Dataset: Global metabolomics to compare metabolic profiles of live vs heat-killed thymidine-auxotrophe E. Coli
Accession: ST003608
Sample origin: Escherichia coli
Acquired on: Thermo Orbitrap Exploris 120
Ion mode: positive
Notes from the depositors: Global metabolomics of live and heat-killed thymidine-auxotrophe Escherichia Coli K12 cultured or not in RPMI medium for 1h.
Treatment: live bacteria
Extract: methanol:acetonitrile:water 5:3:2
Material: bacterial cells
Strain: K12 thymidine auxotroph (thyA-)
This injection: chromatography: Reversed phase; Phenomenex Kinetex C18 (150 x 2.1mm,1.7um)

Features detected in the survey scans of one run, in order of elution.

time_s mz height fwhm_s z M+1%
225 161.970 8.7e5 2 - -
225 140.962 8.4e5 1 - -
225 120.026 8.4e5 4 - -
225 153.993 8.3e5 2 - -
225 332.911 8.3e5 2 - -
225 117.960 8.2e5 2 - -
225 185.997 7.8e5 3 - -
225 133.033 7.7e5 2 - -
225 108.518 7.6e5 2 - -
225 312.943 6.5e5 3 - -
225 143.981 6.4e5 3 - -
225 396.781 6.3e5 3 - -
225 101.012 6.1e5 3 - -
225 91.006 6.1e5 2 - -
225 307.900 5.8e5 2 - -
225 121.023 5.5e5 4 - -
225 286.892 5.4e5 2 - -
225 396.280 5.4e5 2 - -
225 187.981 5.2e5 2 - -
225 211.011 5.0e5 3 - -
225 104.030 4.4e5 2 - -
225 143.997 4.4e5 3 - -
225 112.967 4.3e5 3 - -
225 407.825 4.2e5 2 - -
225 203.022 4.0e5 4 - -
225 327.918 3.9e5 2 - -
225 120.536 3.9e5 3 - -
225 161.995 3.6e5 2 - -
225 157.974 3.5e5 9 - -
225 130.035 3.2e5 2 - -
225 331.915 3.1e5 2 - -
225 189.489 3.0e5 4 - -
225 152.047 2.7e5 4 - -
225 230.890 2.7e5 2 - -
225 390.284 2.6e5 3 - -
225 208.015 2.5e5 3 - -
225 142.984 2.3e5 2 - -
225 133.974 2.2e5 2 - -
225 366.798 2.2e5 2 - -
225 400.739 2.0e5 2 - -
